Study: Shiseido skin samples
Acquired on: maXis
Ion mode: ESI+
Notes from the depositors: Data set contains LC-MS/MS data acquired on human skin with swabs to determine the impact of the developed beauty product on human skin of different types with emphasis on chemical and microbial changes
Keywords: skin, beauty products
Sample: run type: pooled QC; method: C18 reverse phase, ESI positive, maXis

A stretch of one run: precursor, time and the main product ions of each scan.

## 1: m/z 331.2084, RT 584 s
132.974; 12% | 149.064; 19% | 158.995; 12% | 264.966; 7% | 265.102; 4% | 313.256; 10%
329.143; 10% | 329.191; 18% | 329.227; 15% | 331.210; 100%

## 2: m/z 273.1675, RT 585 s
81.068; 16% | 216.925; 14% | 238.144; 13% | 242.891; 13% | 271.151; 11% | 271.192; 12%
273.169; 100%

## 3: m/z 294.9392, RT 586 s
109.064; 48% | 147.077; 52% | 158.965; 100% | 173.151; 60% | 176.974; 53% | 225.023; 54%
231.893; 34% | 247.957; 64% | 254.290; 25% | 276.983; 51% | 279.183; 62%

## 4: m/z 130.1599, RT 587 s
108.515; 11% | 117.528; 22% | 130.158; 100%

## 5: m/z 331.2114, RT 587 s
138.900; 13% | 151.096; 25% | 329.191; 100% | 329.223; 58% | 331.210; 93%

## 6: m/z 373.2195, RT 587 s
339.304; 19% | 347.897; 26% | 371.200; 20% | 373.218; 100%

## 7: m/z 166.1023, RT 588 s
124.084; 100% | 148.088; 39%

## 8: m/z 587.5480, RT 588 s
158.129; 9% | 216.919; 7% | 238.899; 8% | 308.355; 7% | 340.917; 4% | 414.772; 5%
435.986; 11% | 449.363; 6% | 549.398; 6% | 585.569; 10% | 587.550; 100%

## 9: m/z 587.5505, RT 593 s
90.974; 9% | 158.965; 9% | 254.820; 9% | 305.247; 7% | 424.804; 6% | 443.769; 8%
515.241; 10% | 540.895; 15% | 546.024; 8% | 571.287; 7% | 585.530; 15% | 587.554; 100%

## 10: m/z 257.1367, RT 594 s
90.979; 82% | 161.075; 95% | 223.196; 100%

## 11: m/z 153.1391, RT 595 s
111.067; 4% | 153.139; 100%

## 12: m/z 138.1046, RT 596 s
122.068; 7% | 138.101; 100%

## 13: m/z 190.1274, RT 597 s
123.053; 100% | 130.060; 61% | 132.080; 84% | 146.102; 50% | 148.060; 92% | 149.067; 21%
151.065; 47% | 157.981; 78% | 172.086; 45% | 172.118; 55% | 172.980; 55% | 174.100; 39%
175.085; 61% | 175.127; 67%

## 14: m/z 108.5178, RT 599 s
78.002; 21% | 86.004; 17% | 87.006; 82% | 88.002; 14% | 88.021; 24% | 89.006; 18%
89.964; 12% | 90.948; 67% | 96.011; 31% | 97.010; 8% | 98.014; 100% | 100.013; 18%
100.029; 17% | 107.017; 19%

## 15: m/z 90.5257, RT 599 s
78.952; 16% | 79.019; 79% | 79.061; 6% | 88.025; 100%

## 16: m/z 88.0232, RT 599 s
87.005; 100% | 88.021; 67%

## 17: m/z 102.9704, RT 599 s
79.016; 6% | 84.960; 100% | 85.118; 2% | 88.024; 40% | 88.922; 2% | 90.020; 7%
97.028; 11% | 102.970; 54%

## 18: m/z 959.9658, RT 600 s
207.113; 4% | 352.653; 5% | 598.704; 4% | 694.286; 3% | 735.123; 5% | 856.223; 3%
865.895; 4% | 872.324; 4% | 917.218; 4% | 942.023; 4% | 955.829; 5% | 956.500; 7%
957.995; 16% | 959.968; 100%

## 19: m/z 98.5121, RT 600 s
78.003; 5% | 78.080; 4% | 79.018; 28% | 86.006; 4% | 87.004; 100% | 88.024; 75%
90.009; 3% | 90.948; 8% | 93.881; 2% | 96.011; 50%
